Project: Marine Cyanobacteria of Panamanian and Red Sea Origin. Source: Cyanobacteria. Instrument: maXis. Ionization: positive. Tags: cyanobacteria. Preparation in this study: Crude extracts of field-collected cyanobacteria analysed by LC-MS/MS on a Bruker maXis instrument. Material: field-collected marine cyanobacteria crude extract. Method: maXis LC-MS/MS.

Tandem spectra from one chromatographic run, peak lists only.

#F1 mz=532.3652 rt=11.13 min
Top (> 50 %):
532.3581
High (15–50 %):
521.8652
Mid (4–15 %):
175.1055 / 186.0860 / 292.1411 / 301.2094 / 329.1880 / 358.2557 / 507.2768 / 529.3957 / 529.8745 / 530.3588 / 530.4083 / 530.4797

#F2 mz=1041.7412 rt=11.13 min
Top (> 50 %):
591.3865
High (15–50 %):
477.3158 / 592.3876
Mid (4–15 %):
129.1127 / 149.0246 / 372.3947 / 399.3246 / 593.3046 / 605.3936 / 617.5216 / 622.3869 / 625.4482 / 632.4033 / 1036.7802

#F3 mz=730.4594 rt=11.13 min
Top (> 50 %):
730.4501
High (15–50 %):
282.1523 / 288.1553 / 300.1590 / 306.1703 / 346.1644 / 670.4290 / 672.4328 / 727.6828 / 728.6956
Mid (4–15 %):
272.1636 / 273.1496 / 310.1454 / 374.2326

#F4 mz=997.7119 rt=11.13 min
Top (> 50 %):
997.6993
Mid (4–15 %):
270.1020 / 418.2647 / 463.2975 / 477.3104 / 483.2953 / 539.3948 / 546.3768 / 547.4049 / 561.3863 / 651.6577 / 696.3651 / 993.7667 / 995.6390

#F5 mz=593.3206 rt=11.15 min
Top (> 50 %):
533.2534 / 551.2662 / 593.3120
High (15–50 %):
534.2576 / 552.2686 / 575.3024 / 591.3860
Mid (4–15 %):
460.2257 / 461.2325 / 477.2638 / 479.2566 / 495.2765 / 523.2651 / 576.3005

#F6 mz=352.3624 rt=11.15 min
Top (> 50 %):
352.3571
Mid (4–15 %):
313.2913

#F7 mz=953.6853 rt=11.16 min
Top (> 50 %):
953.6728
High (15–50 %):
951.6288
Mid (4–15 %):
244.2041 / 477.3148 / 502.4161 / 507.4347 / 536.4011 / 537.3977 / 538.4091 / 591.3760 / 950.6150 / 950.6682 / 950.7288
Low (≤ 4 %):
951.7019

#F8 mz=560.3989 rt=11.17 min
Top (> 50 %):
558.3777 / 560.3920
High (15–50 %):
179.0704 / 197.0819 / 446.2510 / 448.2675
Mid (4–15 %):
181.1242 / 208.1348 / 236.1292 / 276.1200 / 334.1228 / 336.1422 / 388.2511 / 500.3642

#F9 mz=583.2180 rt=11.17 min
Top (> 50 %):
583.2096
High (15–50 %):
537.2065 / 539.2079 / 555.2165 / 580.2987
Mid (4–15 %):
153.0556 / 253.0688 / 495.1570 / 501.2335 / 511.2296 / 538.2201 / 540.2059 / 556.2237 / 557.2077

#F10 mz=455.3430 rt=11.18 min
Top (> 50 %):
153.0549
High (15–50 %):
154.0576 / 171.0656 / 283.1898
Mid (4–15 %):
284.1880

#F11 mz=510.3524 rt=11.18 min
Top (> 50 %):
510.3449
Mid (4–15 %):
232.1342 / 327.1978 / 373.2028 / 429.3286 / 435.2309 / 507.2930 / 507.8666 / 508.3796 / 508.4598
Low (≤ 4 %):
231.1003 / 251.2346 / 481.2614 / 499.8482

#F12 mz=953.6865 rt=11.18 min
Top (> 50 %):
953.6769
Mid (4–15 %):
204.0843 / 477.3203 / 561.4030 / 563.3555 / 950.7125 / 951.6327
Low (≤ 4 %):
134.0909 / 362.7259 / 536.6922 / 558.3789 / 830.4799 / 949.7260 / 951.7191

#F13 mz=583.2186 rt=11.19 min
Top (> 50 %):
583.2119
High (15–50 %):
495.1602 / 510.1819 / 537.2046 / 538.2134 / 538.2532 / 539.2038 / 539.2530 / 555.2155 / 556.2184 / 580.2992
Mid (4–15 %):
511.2231 / 522.1882 / 557.2138

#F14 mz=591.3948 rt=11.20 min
Top (> 50 %):
591.3870
High (15–50 %):
589.4399
Mid (4–15 %):
166.1286 / 175.1662 / 179.1139 / 226.2542 / 246.1978 / 249.1461 / 460.2216 / 479.2599 / 533.2524 / 549.2444 / 551.2620 / 589.3770

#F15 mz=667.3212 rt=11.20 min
Top (> 50 %):
667.3143
Mid (4–15 %):
465.2311 / 492.2171 / 503.2443 / 504.2431 / 521.2523 / 536.3121 / 537.2520 / 563.3070 / 565.2427 / 580.3050 / 581.3056 / 607.2629 / 649.3038

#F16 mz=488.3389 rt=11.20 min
Top (> 50 %):
488.3333
Mid (4–15 %):
163.1506 / 186.0908 / 210.1089 / 221.1500 / 292.2516 / 351.2014 / 434.4485 / 477.3381 / 477.8444 / 485.3478 / 486.3427 / 486.4017
Low (≤ 4 %):
283.2548

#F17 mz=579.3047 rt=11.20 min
Top (> 50 %):
579.2986
High (15–50 %):
509.2557 / 537.2498 / 538.2529 / 555.2170 / 577.3755
Mid (4–15 %):
321.1591 / 449.1977 / 508.2230 / 510.1876 / 510.2602 / 522.1852 / 539.2595 / 551.2925

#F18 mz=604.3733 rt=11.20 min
Top (> 50 %):
604.3651
Mid (4–15 %):
309.1480 / 435.2524 / 448.2147 / 462.2376 / 474.2404 / 491.2671 / 537.2544 / 547.2635 / 565.2361 / 576.3694 / 586.3468 / 601.4258 / 602.5406

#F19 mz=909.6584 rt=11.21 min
Top (> 50 %):
909.6503
Mid (4–15 %):
433.2058 / 455.4435 / 477.3177 / 905.6904 / 906.6866 / 907.6017
Low (≤ 4 %):
297.3017 / 445.1924 / 546.4952 / 865.5518 / 905.5562 / 905.6203 / 906.5377

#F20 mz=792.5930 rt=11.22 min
Top (> 50 %):
616.5531
High (15–50 %):
296.2945 / 314.3074 / 580.5312 / 598.5383 / 617.5551 / 792.5834
Mid (4–15 %):
266.2853 / 278.2833 / 297.2995 / 332.3116 / 562.5234 / 599.5479 / 618.5516

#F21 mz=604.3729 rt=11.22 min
Top (> 50 %):
604.3660
Mid (4–15 %):
222.1462 / 251.1053 / 380.2576 / 433.2475 / 434.1967 / 461.2291 / 462.2405 / 547.2654 / 565.2501 / 576.3695 / 577.3690 / 601.4196 / 602.5661

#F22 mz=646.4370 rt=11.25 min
Top (> 50 %):
646.4279
High (15–50 %):
586.4062
Mid (4–15 %):
216.1370 / 234.1469 / 262.1429 / 280.1537 / 414.2576 / 474.2793 / 475.2854 / 534.3019 / 547.2310 / 548.2399 / 589.2771 / 644.4108

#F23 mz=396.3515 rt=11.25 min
Top (> 50 %):
354.3006
High (15–50 %):
116.0707 / 125.0596 / 153.0547 / 158.1206 / 171.0668 / 355.3037
Mid (4–15 %):
111.1195 / 161.1295 / 173.0874 / 308.3017 / 309.2999 / 336.2874 / 394.4106

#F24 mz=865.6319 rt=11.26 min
Top (> 50 %):
865.6191
High (15–50 %):
477.3161
Mid (4–15 %):
411.3480 / 474.3376 / 478.3360 / 861.6601 / 863.5668
Low (≤ 4 %):
177.1177 / 193.1955 / 325.1642 / 340.7553 / 389.1902 / 412.4017 / 562.7603

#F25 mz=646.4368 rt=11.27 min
Top (> 50 %):
531.2357 / 573.2842 / 633.3068
High (15–50 %):
298.1654 / 473.2329 / 474.2772 / 515.2411 / 547.2302 / 548.2421 / 559.2327 / 586.4081 / 591.2529 / 601.2761 / 644.4187

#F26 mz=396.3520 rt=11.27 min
Top (> 50 %):
354.3006 / 396.3464
High (15–50 %):
116.0700 / 153.0558 / 171.0669 / 336.2920 / 355.3066
Mid (4–15 %):
123.1209 / 135.0425 / 136.0485 / 158.1171 / 171.1021 / 308.2953 / 356.3127

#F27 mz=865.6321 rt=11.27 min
Top (> 50 %):
865.6196
Mid (4–15 %):
153.0517 / 411.3452 / 418.3266 / 477.3167 / 478.3187 / 861.6648 / 863.5715
Low (≤ 4 %):
245.0006 / 405.1864 / 474.3597 / 862.5209 / 862.6621 / 863.6944

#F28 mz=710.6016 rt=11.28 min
Top (> 50 %):
472.3601 / 708.7328
High (15–50 %):
144.1024 / 236.1496 / 260.2391 / 324.1845 / 446.3483 / 458.3787 / 473.3602 / 474.3791 / 694.5274 / 706.7187 / 707.5112 / 707.7221

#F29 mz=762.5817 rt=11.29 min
Top (> 50 %):
296.2924 / 586.5403 / 760.6041 / 762.5739
High (15–50 %):
278.2824 / 279.2664 / 314.3062 / 474.3745 / 568.5276 / 569.5348 / 587.5414 / 759.5727 / 760.4766 / 760.7595

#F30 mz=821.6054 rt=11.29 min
Top (> 50 %):
184.0766 / 819.5421
High (15–50 %):
171.1254 / 237.1574 / 539.2867 / 566.2413 / 651.3110 / 817.5204 / 818.5803 / 818.6484 / 819.0643 / 819.6183 / 819.6655 / 819.7438

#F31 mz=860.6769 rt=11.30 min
Top (> 50 %):
860.6660
High (15–50 %):
160.0759 / 177.1128 / 470.3228 / 474.3562 / 858.5226
Mid (4–15 %):
133.0829 / 375.1960 / 409.2355 / 418.3361 / 549.2338 / 560.3832 / 592.5268 / 858.4498

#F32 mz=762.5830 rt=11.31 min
Top (> 50 %):
586.5414 / 762.5729
High (15–50 %):
278.2849 / 296.2944 / 314.3052 / 550.5188 / 568.5302 / 569.5347 / 587.5444
Mid (4–15 %):
279.2700 / 297.2965 / 332.3123 / 588.5444 / 759.5705

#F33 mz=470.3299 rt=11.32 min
Top (> 50 %):
470.3263
High (15–50 %):
153.0547 / 171.0650 / 210.1103 / 228.1221 / 283.1606 / 305.1205 / 362.2289
Mid (4–15 %):
99.0525 / 126.0518 / 182.1051 / 211.1196 / 270.2396 / 468.4253

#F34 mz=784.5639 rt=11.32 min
Top (> 50 %):
784.5541
High (15–50 %):
393.2943 / 608.5228
Mid (4–15 %):
162.1225 / 236.1482 / 378.2974 / 394.3021 / 413.2665 / 414.2660 / 474.3766 / 520.3619 / 549.4008 / 609.5258 / 782.7114

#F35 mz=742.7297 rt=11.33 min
Top (> 50 %):
740.7059 / 742.7204
Mid (4–15 %):
139.0833 / 272.0834 / 282.2729 / 355.1826 / 531.3060 / 551.3627 / 579.3278 / 663.4764 / 685.4728 / 738.6129 / 738.6880 / 739.6989

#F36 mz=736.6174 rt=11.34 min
Top (> 50 %):
736.6102
High (15–50 %):
474.3803 / 734.7535
Mid (4–15 %):
236.1502 / 271.0780 / 384.2034 / 413.2664 / 456.3712 / 472.3588 / 475.3840 / 480.3658 / 498.3812 / 732.7324 / 733.7376

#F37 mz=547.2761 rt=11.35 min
Top (> 50 %):
547.2709
Mid (4–15 %):
420.2350 / 461.1998 / 475.2094 / 476.2293 / 477.2314 / 487.2517 / 488.2278 / 504.2548 / 505.2557 / 515.2388 / 516.2508 / 533.2885 / 545.3781

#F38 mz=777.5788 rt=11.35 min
Top (> 50 %):
777.5706
High (15–50 %):
391.2813 / 413.2703
Mid (4–15 %):
393.3006 / 414.2741 / 476.3268 / 775.5212
Low (≤ 4 %):
125.8595 / 273.1894 / 278.2962 / 392.2879 / 471.8061 / 774.5995 / 775.7139

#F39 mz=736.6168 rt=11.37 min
Top (> 50 %):
474.3787 / 736.6096
High (15–50 %):
236.1490 / 475.3857 / 498.3774 / 732.7442 / 733.5463 / 734.7523
Mid (4–15 %):
413.2701 / 456.3676 / 480.3711 / 499.3875 / 733.7441 / 734.5473

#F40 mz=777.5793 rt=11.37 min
Top (> 50 %):
777.5718
High (15–50 %):
391.2817 / 413.2658
Mid (4–15 %):
392.2874 / 393.2980 / 414.2717 / 775.5200
Low (≤ 4 %):
133.0614 / 149.0240 / 279.1575 / 301.1412 / 773.6176 / 774.6177 / 775.7435

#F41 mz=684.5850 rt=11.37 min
Top (> 50 %):
684.5789
High (15–50 %):
236.1515 / 446.3463 / 474.3796 / 682.5987
Mid (4–15 %):
146.1191 / 162.1135 / 237.1543 / 446.3833 / 458.3831 / 459.3971 / 475.3889 / 669.2504 / 681.5339

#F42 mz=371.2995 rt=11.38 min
Top (> 50 %):
127.0386
High (15–50 %):
99.0443 / 145.0500 / 257.1783 / 329.2502 / 371.2950
Mid (4–15 %):
125.1376 / 131.0839 / 145.1025 / 146.0623 / 147.0786 / 189.1621 / 201.1625 / 311.2317

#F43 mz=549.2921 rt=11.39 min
Top (> 50 %):
549.2856
High (15–50 %):
547.2709
Mid (4–15 %):
434.2464 / 435.2549 / 447.2153 / 521.2899 / 522.2947
Low (≤ 4 %):
405.2122 / 436.2609 / 448.2207 / 461.2351 / 462.2420 / 474.2406 / 520.2582

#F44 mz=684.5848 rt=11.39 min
Top (> 50 %):
684.5785
High (15–50 %):
236.1500 / 446.3464 / 446.3814 / 458.3810 / 474.3815 / 475.3784 / 682.5984
Mid (4–15 %):
428.3361 / 447.3521 / 456.3669 / 459.3862 / 567.1763 / 669.2505

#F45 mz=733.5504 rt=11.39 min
Top (> 50 %):
733.5447
High (15–50 %):
236.1498 / 474.3786
Mid (4–15 %):
144.1002 / 237.1519 / 253.0713 / 356.1469 / 456.3713 / 475.3869 / 498.3810 / 730.5801 / 730.7261 / 731.4923 / 731.7223

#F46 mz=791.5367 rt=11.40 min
Top (> 50 %):
791.5266
High (15–50 %):
296.2916 / 497.3075 / 616.5507
Mid (4–15 %):
201.1264 / 278.2849 / 535.2783 / 605.8881 / 617.5414 / 787.5620 / 787.6161 / 788.5903 / 789.5349 / 789.6053

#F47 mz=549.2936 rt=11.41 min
Top (> 50 %):
549.2869
High (15–50 %):
521.2910
Mid (4–15 %):
435.2540 / 447.2179 / 520.2470 / 522.2924
Low (≤ 4 %):
433.2014 / 434.2454 / 436.2571 / 448.2201 / 461.2326 / 462.2385 / 517.2578 / 547.2690

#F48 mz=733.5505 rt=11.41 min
Top (> 50 %):
733.5428
High (15–50 %):
474.3808
Mid (4–15 %):
236.1481 / 271.0811 / 475.3862 / 498.3770 / 730.7153 / 731.4891
Low (≤ 4 %):
237.1581 / 288.1544 / 391.2858 / 456.3616 / 731.3900 / 731.7080

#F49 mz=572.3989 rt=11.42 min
Top (> 50 %):
202.1209 / 248.1264 / 400.2479 / 401.2506
High (15–50 %):
175.1134 / 288.1201 / 317.1719 / 348.1415 / 460.2639 / 477.3624 / 569.2347 / 569.4291 / 570.2207 / 570.4354

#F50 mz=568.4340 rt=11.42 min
Top (> 50 %):
202.1237 / 248.1283 / 266.1376 / 476.3653 / 568.4273
High (15–50 %):
133.1023 / 145.0995 / 156.0908 / 187.1473 / 197.1288 / 199.1450 / 220.1319 / 460.2665 / 477.3680

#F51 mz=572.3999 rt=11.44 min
Top (> 50 %):
572.3922
High (15–50 %):
400.2443
Mid (4–15 %):
202.1231 / 220.1341 / 248.1288 / 249.1319 / 266.1387 / 288.1201 / 460.2658 / 569.2273 / 569.4291 / 570.2335 / 570.4387
Low (≤ 4 %):
512.3708

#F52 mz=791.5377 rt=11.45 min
Top (> 50 %):
791.5282
High (15–50 %):
497.3047 / 498.3088
Mid (4–15 %):
102.0560 / 279.2614 / 296.3025 / 317.2102 / 381.1147 / 425.2185 / 536.2955 / 549.3943 / 602.5240 / 616.5518 / 617.5475

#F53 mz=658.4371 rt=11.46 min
Top (> 50 %):
228.1379 / 246.1490 / 274.1434 / 292.1532 / 486.2798 / 598.4031
High (15–50 %):
150.1265 / 256.1298 / 293.1549 / 310.1628 / 314.1397 / 374.1583 / 426.2586 / 546.3008

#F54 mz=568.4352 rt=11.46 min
Top (> 50 %):
202.1219 / 248.1275 / 266.1375 / 476.3643 / 481.1780 / 541.2332
High (15–50 %):
175.1118 / 288.1206 / 378.2634 / 400.2432 / 460.2622 / 512.3712 / 542.2386 / 543.2328

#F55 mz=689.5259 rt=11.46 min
Top (> 50 %):
687.4603
High (15–50 %):
146.1170 / 535.2655 / 685.5778 / 686.3619 / 686.4474 / 686.5280 / 686.5775
Mid (4–15 %):
295.6811 / 376.1512 / 458.3795 / 534.1646 / 590.5432 / 687.5781

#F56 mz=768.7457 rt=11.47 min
Top (> 50 %):
768.7364
High (15–50 %):
766.7178
Mid (4–15 %):
434.3602 / 764.7031 / 766.5444
Low (≤ 4 %):
119.0851 / 140.1593 / 142.0492 / 170.1095 / 217.0971 / 311.2576 / 405.2859 / 427.3672 / 765.7135

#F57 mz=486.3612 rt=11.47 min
Top (> 50 %):
486.3543
Mid (4–15 %):
262.1078 / 374.2274
Low (≤ 4 %):
98.0607 / 149.1323 / 159.0446 / 183.0543 / 184.1160 / 189.1559 / 191.1411 / 202.1234 / 283.2603 / 391.2882 / 466.7375

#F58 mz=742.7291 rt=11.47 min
Top (> 50 %):
740.7043 / 742.7202
High (15–50 %):
318.1687 / 685.4688
Mid (4–15 %):
236.1445 / 282.1443 / 300.1566 / 336.1797 / 338.3453 / 491.3404 / 573.3316 / 684.4489 / 738.6899 / 739.6887

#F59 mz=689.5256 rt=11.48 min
Top (> 50 %):
535.2747 / 686.4567 / 686.5828 / 687.4580
High (15–50 %):
144.0999 / 146.1243 / 151.1554 / 381.3128 / 409.1953 / 427.1949 / 487.3522 / 662.4753 / 685.5746 / 687.5770

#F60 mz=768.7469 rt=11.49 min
Top (> 50 %):
766.7167
Mid (4–15 %):
105.0687 / 119.0873 / 217.1044 / 218.1020 / 295.1003 / 311.2924 / 388.2408 / 391.2776 / 397.2747 / 764.7086 / 765.5385 / 766.3640 / 766.5515

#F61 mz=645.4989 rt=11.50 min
Top (> 50 %):
643.4411
High (15–50 %):
642.4384
Mid (4–15 %):
235.1327 / 248.1287 / 255.1711 / 263.1260 / 266.1347 / 281.1404 / 292.1729 / 474.8547 / 486.3490 / 587.3970 / 642.5258 / 642.5909

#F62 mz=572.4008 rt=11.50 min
Top (> 50 %):
572.3932
High (15–50 %):
202.1233 / 248.1287 / 400.2467 / 460.2679
Mid (4–15 %):
175.1115 / 220.1333 / 266.1400 / 288.1214 / 348.1426 / 401.2479 / 512.3708 / 569.2310 / 570.2337

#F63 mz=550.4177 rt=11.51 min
Top (> 50 %):
202.1216 / 248.1283 / 266.1387
High (15–50 %):
220.1337 / 225.1250 / 249.1326 / 355.2625 / 378.2639 / 435.2541 / 521.2768
Mid (4–15 %):
147.1136 / 221.1170 / 267.1442 / 337.2484

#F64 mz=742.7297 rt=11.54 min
Top (> 50 %):
740.7047 / 742.7198
Mid (4–15 %):
273.1471 / 278.2788 / 300.1598 / 380.3123 / 407.3333 / 460.4042 / 738.6146 / 738.6859 / 739.6174 / 739.6902 / 740.5337 / 740.8596

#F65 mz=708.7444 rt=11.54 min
Top (> 50 %):
706.7192 / 708.7363
High (15–50 %):
236.1470 / 472.3618 / 474.3738 / 500.3981 / 705.7081
Mid (4–15 %):
162.1118 / 188.0753 / 369.2872 / 446.3471 / 456.3555 / 473.3716 / 704.6924

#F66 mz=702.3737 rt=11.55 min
Top (> 50 %):
534.2634 / 535.2695 / 702.3643
High (15–50 %):
461.2351 / 462.2399 / 536.2737
Mid (4–15 %):
517.2652 / 519.2396 / 533.2533 / 537.2772 / 700.3540
Low (≤ 4 %):
447.2137

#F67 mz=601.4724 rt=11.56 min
Top (> 50 %):
601.4642
High (15–50 %):
599.4111
Low (≤ 4 %):
162.1032 / 165.1272 / 173.1532 / 185.1407 / 243.1748 / 276.1590 / 280.1324 / 322.1793 / 460.3717 / 481.3337 / 598.4284 / 599.2674

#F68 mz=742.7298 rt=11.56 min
Top (> 50 %):
740.7062 / 742.7214
Mid (4–15 %):
105.0695 / 181.0504 / 278.2879 / 300.1573 / 335.2078 / 565.5039 / 738.6121 / 738.6889 / 739.6911 / 739.7615 / 740.5098 / 740.6042

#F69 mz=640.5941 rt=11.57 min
Top (> 50 %):
640.5862
Mid (4–15 %):
269.1534 / 335.2614 / 423.2806 / 477.3159 / 551.2891 / 577.4518 / 637.3285 / 637.4290 / 637.4729 / 637.5507 / 638.4692 / 638.5126 / 638.6337

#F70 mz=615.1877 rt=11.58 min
Top (> 50 %):
613.1818 / 615.1803
Mid (4–15 %):
461.2337 / 462.2371 / 505.2625 / 513.1614 / 525.1282 / 527.1271 / 534.2626 / 535.2652 / 585.1874 / 586.1910 / 587.1848 / 588.1871

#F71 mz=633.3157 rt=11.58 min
Top (> 50 %):
591.2610 / 633.3077
High (15–50 %):
549.2852 / 592.2635
Mid (4–15 %):
487.2504 / 531.2383 / 532.2422 / 550.2889 / 593.2629
Low (≤ 4 %):
473.2313 / 521.2930 / 551.2968 / 573.2845 / 631.4540

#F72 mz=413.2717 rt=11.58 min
Top (> 50 %):
413.2666
High (15–50 %):
312.3260 / 411.3254
Mid (4–15 %):
173.1322 / 269.1911 / 270.1963 / 287.2009 / 301.1400 / 323.3150 / 341.2410 / 368.3175 / 394.4066 / 399.3173 / 411.2070

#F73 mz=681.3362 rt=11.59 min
Top (> 50 %):
236.1467 / 446.3462 / 458.3810 / 474.3783 / 475.3779
High (15–50 %):
428.3433 / 479.2401 / 579.2970 / 594.3188 / 677.4968 / 678.4312 / 678.4982 / 679.4383 / 679.5486

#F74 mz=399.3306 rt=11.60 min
Top (> 50 %):
399.3256
High (15–50 %):
173.0943 / 381.3176
Mid (4–15 %):
105.0690 / 121.0639 / 121.1017 / 133.0998 / 147.0854 / 149.1303 / 163.1490 / 176.1143 / 215.1391 / 217.1972 / 273.2654

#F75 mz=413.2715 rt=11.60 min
Top (> 50 %):
411.3265
High (15–50 %):
105.0666 / 109.1000 / 147.0828 / 214.0358 / 287.1938 / 301.1422 / 312.3278 / 313.3323 / 323.2384 / 368.3249 / 394.3541 / 395.3520

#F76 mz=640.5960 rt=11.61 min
Top (> 50 %):
269.1506 / 577.4563 / 637.4729
High (15–50 %):
162.1104 / 223.1428 / 252.1420 / 311.1609 / 381.2748 / 423.2834 / 425.3079 / 578.4626 / 579.4565 / 638.4795 / 638.5677

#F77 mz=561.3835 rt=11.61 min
Top (> 50 %):
558.4419 / 561.3757
High (15–50 %):
558.6094 / 559.4423
Mid (4–15 %):
109.0984 / 126.1344 / 139.1474 / 166.1604 / 193.1949 / 237.1132 / 362.3791 / 376.3995 / 557.4427 / 559.3999

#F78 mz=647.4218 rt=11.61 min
Top (> 50 %):
647.4134
High (15–50 %):
235.1331 / 515.2458 / 645.4883
Mid (4–15 %):
195.1188 / 217.1179 / 263.1310 / 281.1376 / 353.2070 / 475.2661 / 587.3887 / 643.4286 / 644.5776 / 645.5848

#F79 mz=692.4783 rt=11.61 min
Top (> 50 %):
458.3836 / 692.4698
High (15–50 %):
144.0968 / 182.0820 / 459.3860 / 632.4494 / 689.3657 / 689.5229 / 690.2394 / 690.5186
Mid (4–15 %):
211.0581 / 345.1640 / 520.3291 / 690.3740

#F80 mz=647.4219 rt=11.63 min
Top (> 50 %):
647.4123
High (15–50 %):
235.1344 / 236.1369 / 263.1237 / 515.2427 / 588.3953 / 645.4905
Mid (4–15 %):
281.1380 / 283.1445 / 475.2618 / 476.2686 / 535.2859 / 587.3934 / 645.4057

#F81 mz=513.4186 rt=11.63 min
Top (> 50 %):
513.4127
High (15–50 %):
511.3593
Low (≤ 4 %):
135.0829 / 257.1584 / 510.2703 / 510.4018 / 511.2717 / 511.4998 / 511.6009

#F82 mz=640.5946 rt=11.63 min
Top (> 50 %):
640.5858
High (15–50 %):
223.1429 / 577.4525
Mid (4–15 %):
269.1477 / 281.1357 / 311.1641 / 381.2656 / 423.2859 / 465.3307 / 578.4641 / 637.3182 / 637.4697 / 637.5651 / 638.3450

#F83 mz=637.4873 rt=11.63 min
Top (> 50 %):
635.3234
High (15–50 %):
577.4526 / 578.4585 / 593.2749 / 634.4742
Mid (4–15 %):
223.1447 / 269.1484 / 381.2758 / 423.2829 / 424.2876 / 533.2515 / 575.3033 / 594.2830 / 635.4760

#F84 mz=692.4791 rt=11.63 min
Top (> 50 %):
692.4693
High (15–50 %):
458.3837 / 520.3248 / 632.4454 / 689.4946 / 690.5230
Mid (4–15 %):
200.0901 / 211.0581 / 414.2800 / 459.3846 / 536.2784 / 610.4676 / 633.4516 / 690.4716

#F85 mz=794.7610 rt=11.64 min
Top (> 50 %):
794.7534
High (15–50 %):
792.7446
Mid (4–15 %):
165.1249 / 215.1515 / 313.2739 / 427.2826 / 608.3206 / 622.5397 / 747.2780 / 779.4261 / 790.6678 / 791.4995 / 792.4996 / 792.5869

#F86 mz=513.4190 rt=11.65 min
Top (> 50 %):
513.4115
High (15–50 %):
511.3589
Low (≤ 4 %):
153.0898 / 160.9477 / 178.0068 / 312.1977 / 480.0207 / 501.5921 / 510.3897 / 511.5334

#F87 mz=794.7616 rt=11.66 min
Top (> 50 %):
794.7537
High (15–50 %):
792.7330
Mid (4–15 %):
224.2659 / 351.0563 / 422.3338 / 622.5435 / 623.5461 / 716.2876 / 744.3004 / 776.3304 / 791.4857 / 791.7188 / 792.4677 / 792.5369

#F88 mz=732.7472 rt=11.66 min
Top (> 50 %):
236.1490 / 474.3793 / 498.3765
High (15–50 %):
144.1025 / 383.2138 / 456.3653 / 517.2565 / 535.2606 / 564.2409 / 572.5294 / 700.3457 / 729.5694 / 729.7085 / 730.7226

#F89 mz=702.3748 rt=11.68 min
Top (> 50 %):
534.2631 / 535.2679 / 702.3657
High (15–50 %):
536.2715
Mid (4–15 %):
447.2179 / 461.2344 / 462.2378

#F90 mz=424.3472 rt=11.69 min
Top (> 50 %):
126.0551 / 144.0653 / 186.1125
High (15–50 %):
110.0587 / 239.2335 / 364.2822 / 424.3416
Mid (4–15 %):
98.0603 / 127.0586 / 128.0699 / 168.1022 / 240.2467 / 365.2813 / 422.3396

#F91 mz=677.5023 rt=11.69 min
Top (> 50 %):
677.4962
Mid (4–15 %):
239.0898 / 261.0753 / 279.0858 / 297.0946 / 305.1539 / 505.2819 / 566.3013 / 567.3045 / 617.4053 / 618.4116 / 619.4232 / 674.4697 / 675.4620
